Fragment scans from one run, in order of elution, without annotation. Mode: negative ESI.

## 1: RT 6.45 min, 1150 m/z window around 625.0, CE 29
strong (>30%): 115.9 153.0 188.9 255.2 283.3 295.2 303.2 313.3 419.2 419.3
medium (5-30%): 196.9 214.9 281.2 281.3 296.2 296.3 314.3 391.2 437.3

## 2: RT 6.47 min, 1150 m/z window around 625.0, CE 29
strong (>30%): 115.9 153.0 188.9 196.9 255.2 283.3 295.2 303.2 303.2 313.3 391.2 419.3
medium (5-30%): 136.9 155.0 178.9 214.9 274.9 281.2 296.2 314.3 437.3

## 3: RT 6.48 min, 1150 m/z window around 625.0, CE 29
strong (>30%): 115.9 136.9 153.0 155.0 188.9 196.9 214.9 214.9 255.2 283.3 295.2 303.2 313.3 314.3 419.2 419.3
medium (5-30%): 178.9 218.9 274.9 281.2 296.3 391.2

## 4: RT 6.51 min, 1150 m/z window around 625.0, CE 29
strong (>30%): 115.9 136.9 153.0 155.0 178.9 188.9 196.9 214.9 218.9 255.2 274.9 283.3 295.2 303.2 313.3 419.3
medium (5-30%): 154.9 281.2 296.3 391.2

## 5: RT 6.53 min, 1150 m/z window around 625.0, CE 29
strong (>30%): 115.9 136.9 153.0 155.0 178.9 188.9 196.9 214.9 218.9 255.2 274.9 283.3 295.2 313.3 419.3
medium (5-30%): 154.9 281.2 303.2 314.3 391.2

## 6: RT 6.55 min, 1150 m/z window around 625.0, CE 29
strong (>30%): 115.9 136.9 154.9 155.0 155.0 178.9 196.9 214.9 218.9 255.2 274.9 283.3 295.2 313.3
medium (5-30%): 77.0 153.0 188.9 255.2 281.2 303.2 391.2 391.2 419.3

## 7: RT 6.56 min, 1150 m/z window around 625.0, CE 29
strong (>30%): 115.9 136.9 154.9 155.0 178.9 196.9 214.9 218.9 255.2 274.9 283.3 295.2 295.2 313.3
medium (5-30%): 77.0 153.0 188.9 303.2 314.3 419.3 419.3

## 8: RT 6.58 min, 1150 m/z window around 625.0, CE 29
strong (>30%): 115.9 136.9 155.0 178.9 196.9 214.9 218.9 218.9 274.9 295.2 295.3 313.3
medium (5-30%): 77.0 99.9 153.0 154.9 188.9 255.2 283.3 391.2 419.3

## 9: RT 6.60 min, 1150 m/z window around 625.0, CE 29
strong (>30%): 115.9 136.9 155.0 178.9 196.9 214.9 218.9 274.9 295.2 313.3
medium (5-30%): 153.0 154.9 188.9 236.9 255.2 283.3 419.3

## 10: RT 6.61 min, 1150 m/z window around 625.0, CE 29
strong (>30%): 115.9 136.9 155.0 178.9 196.9 214.9 218.9 274.9 295.2 313.3
medium (5-30%): 77.0 116.9 153.0 159.9 188.9 276.9 283.3 296.9 391.2 860.8

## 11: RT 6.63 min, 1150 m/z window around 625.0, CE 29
strong (>30%): 115.9 136.9 155.0 178.9 196.9 214.9 218.9 274.9 295.2 313.3
medium (5-30%): 77.0 97.0 99.9 154.9 159.9 188.9 236.9 254.8 275.9 276.9 283.3 295.2 295.3 296.9

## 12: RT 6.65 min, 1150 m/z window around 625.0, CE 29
strong (>30%): 136.9 155.0 178.9 196.9 214.9 218.9 274.9
medium (5-30%): 77.0 99.9 115.9 116.9 159.9 188.9 236.9 275.9 276.9 283.3 295.2 295.2 296.9 313.3

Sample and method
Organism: Mus musculus
Instrument: Waters Xevo-G2-XS
Preparation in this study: Sorted 5x10^5 macrophages extracted with methanol, dried, reconstituted in water; UPLC BEH C18, ammonium hydroxide water/acetonitrile gradient; Xevo G2-XS QTof, negative mode; Progenesis QI.
Sample: material: macrophages; method: reversed phase C18, negative mode, Xevo G2-XS; cell type: peritoneal macropahge; biological repeat: 3; chromatography: Reversed phase; Acquity BEH C8 (100 x 2.1mm, 1.7um)
Project: Multiomics Analyses Reveal the Central Role of Pentose Phosphate Pathway in Resident Thymic Macrophages to Cope with Efferocytosis-Associated Stress
